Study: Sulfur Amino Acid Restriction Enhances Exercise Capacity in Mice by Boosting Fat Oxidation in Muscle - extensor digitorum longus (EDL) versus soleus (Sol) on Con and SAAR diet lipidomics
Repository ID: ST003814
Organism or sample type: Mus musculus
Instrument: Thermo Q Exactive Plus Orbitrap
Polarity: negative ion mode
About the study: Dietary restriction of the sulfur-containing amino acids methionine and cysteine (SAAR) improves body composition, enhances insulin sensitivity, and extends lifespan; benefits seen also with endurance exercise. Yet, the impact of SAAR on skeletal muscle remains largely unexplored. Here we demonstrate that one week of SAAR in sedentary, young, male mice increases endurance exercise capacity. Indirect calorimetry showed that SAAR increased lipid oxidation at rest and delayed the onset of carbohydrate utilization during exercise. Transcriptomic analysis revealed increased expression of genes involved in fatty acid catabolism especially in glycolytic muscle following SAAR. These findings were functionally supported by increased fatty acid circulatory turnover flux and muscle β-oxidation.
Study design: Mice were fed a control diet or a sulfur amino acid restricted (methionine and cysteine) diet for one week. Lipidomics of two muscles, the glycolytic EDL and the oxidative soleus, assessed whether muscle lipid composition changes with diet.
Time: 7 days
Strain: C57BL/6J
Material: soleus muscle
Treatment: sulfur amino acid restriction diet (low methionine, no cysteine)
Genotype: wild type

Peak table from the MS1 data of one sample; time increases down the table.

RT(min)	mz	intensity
16.51	646.954	4.1e4
16.51	211.098	4.0e4
16.53	787.755	7.7e4
16.53	283.418	6.9e4
16.53	417.322	4.7e4
16.53	433.141	4.1e4
16.55	754.591	1.8e5
16.55	962.596	1.7e5
16.55	990.628	9.6e4
16.55	424.424	5.1e4
16.55	689.966	4.4e4
16.58	655.509	1.4e5
16.58	828.392	6.4e4
16.58	566.524	5.9e4
16.58	675.561	5.0e4
16.58	311.223	4.4e4
16.60	571.453	1.3e5
16.60	637.590	9.0e4
16.60	866.339	8.8e4
16.60	666.605	8.4e4
16.60	789.627	7.6e4
16.60	665.966	6.0e4
16.60	301.166	4.9e4
16.60	273.063	4.8e4
16.60	845.800	3.8e4
16.62	847.821	8.9e4
16.62	283.111	7.4e4
16.62	591.584	7.2e4
16.62	342.113	5.2e4
16.62	327.191	4.4e4
16.62	491.317	4.1e4
16.62	481.426	4.0e4
16.65	981.871	1.5e5
16.65	684.598	6.6e4
16.65	641.537	6.3e4
16.65	679.510	6.2e4
16.65	563.541	5.9e4
16.65	363.252	5.1e4
16.65	353.216	5.0e4
16.65	455.166	4.9e4
16.65	217.108	3.6e4
16.67	692.620	1.1e5
16.67	680.638	4.9e4
16.67	267.144	4.8e4
16.67	933.321	4.5e4
16.67	427.306	4.0e4
16.69	566.552	2.0e5
16.69	401.130	6.0e4
16.69	689.682	5.6e4
16.69	870.704	4.7e4
16.72	609.558	4.7e4
16.72	819.790	3.9e4
16.74	768.671	1.0e5
16.74	846.600	6.0e4
16.74	803.633	5.8e4
16.74	703.698	4.8e4
16.74	331.177	4.4e4
16.74	221.852	4.4e4
16.76	807.609	6.4e4
16.76	965.864	5.1e4
16.76	738.668	5.0e4
16.76	327.145	4.5e4
16.76	728.532	4.4e4
16.76	722.650	3.9e4
16.79	565.521	1.5e5
16.79	720.374	9.7e4
16.79	283.418	7.0e4
16.79	789.663	5.0e4
16.79	795.539	4.8e4
16.79	796.592	4.4e4
16.79	228.205	3.7e4
16.81	731.730	6.1e4
16.81	761.934	5.4e4
16.81	283.155	4.8e4
16.81	313.130	4.4e4
16.81	832.560	4.4e4
16.81	694.557	4.3e4
16.81	552.341	4.0e4
16.83	595.577	1.1e5
16.83	736.214	4.6e4
16.83	243.087	3.9e4
16.86	712.647	9.8e4
16.86	341.270	4.0e4
16.88	758.646	2.0e5
16.88	855.629	7.0e4
16.88	255.101	5.9e4
16.88	833.796	5.5e4
16.88	347.171	5.1e4
16.90	656.579	1.3e5
16.90	780.393	7.2e4
16.90	985.883	6.6e4
16.90	219.855	4.5e4
16.90	306.704	4.4e4
16.90	645.557	4.1e4
16.90	383.317	3.8e4
16.93	620.598	8.8e4
16.93	680.979	8.7e4
16.93	766.627	6.8e4
16.93	363.252	5.2e4
16.93	713.586	5.1e4
16.93	295.155	5.0e4
16.93	381.231	4.6e4
16.95	758.946	1.2e5
16.95	742.972	6.2e4
16.97	709.611	1.8e5
16.97	646.613	1.4e5
16.97	521.530	1.3e5
16.97	742.996	7.1e4
16.97	759.972	6.1e4
16.97	728.533	4.5e4
17.00	449.437	1.3e5
17.00	684.598	1.1e5
17.00	301.218	6.1e4
17.00	357.156	5.1e4
17.00	503.229	5.1e4
17.00	675.561	4.4e4
17.00	969.888	4.0e4
17.02	967.881	1.7e5
17.02	789.769	1.1e5
17.02	302.710	4.7e4
17.02	433.140	4.6e4
17.02	327.145	4.5e4
17.02	201.077	4.3e4
17.05	631.508	8.0e4
17.05	744.284	7.8e4
17.05	503.250	4.6e4
17.05	689.966	4.6e4
17.07	283.114	6.5e4
17.07	285.134	6.1e4
17.07	355.112	5.3e4
17.07	639.631	4.8e4
17.09	752.675	8.0e4
17.09	829.801	6.0e4
17.09	519.149	5.7e4
17.09	301.145	5.3e4
17.09	241.002	4.0e4
17.12	791.637	6.2e4
17.12	814.602	6.0e4
17.12	805.648	4.5e4
17.14	694.557	5.6e4
17.16	573.468	1.1e5
17.16	475.452	5.2e4
17.16	211.098	5.0e4
17.16	720.355	4.7e4
17.16	417.322	4.4e4
17.16	297.869	3.9e4
17.19	726.666	1.1e5
17.19	707.585	6.9e4
17.19	353.216	5.0e4
17.19	675.667	4.6e4
17.21	780.393	1.0e5
17.21	255.362	6.9e4
17.21	527.447	6.6e4
17.21	552.341	4.3e4
17.21	724.542	4.0e4
17.21	769.683	3.8e4
17.23	894.370	1.4e5
17.23	670.592	7.7e4
17.23	431.337	6.2e4
17.23	734.941	4.9e4
17.23	591.574	4.7e4
17.26	255.103	8.3e4
17.26	856.424	6.1e4
17.26	671.589	6.0e4
17.26	270.252	5.7e4
17.26	307.158	5.5e4
17.26	239.202	4.5e4
17.26	327.218	3.9e4
17.28	501.468	6.1e4
17.28	646.955	5.4e4
17.28	209.155	4.9e4
17.28	311.223	4.5e4
17.30	234.976	5.2e4
17.30	479.255	4.8e4
17.30	461.239	4.8e4
17.33	594.583	1.7e5
17.33	761.928	4.6e4
17.33	255.088	4.6e4
17.33	453.395	4.0e4
17.35	659.550	5.7e4
17.37	474.286	8.6e4
17.37	202.903	5.8e4
17.37	301.166	4.3e4
17.37	225.113	4.1e4
17.40	298.943	9.5e4
17.40	283.418	7.7e4
17.40	748.405	7.7e4
17.40	312.299	5.1e4
17.40	387.166	4.8e4
17.40	999.770	4.0e4
17.42	911.819	1.1e5
17.42	770.688	1.1e5
17.42	269.140	5.2e4
17.42	705.651	5.1e4
17.42	571.452	4.7e4
17.42	728.533	4.4e4
17.44	783.698	1.1e5
17.44	663.969	5.7e4
17.47	759.973	8.7e4
17.47	793.656	5.8e4
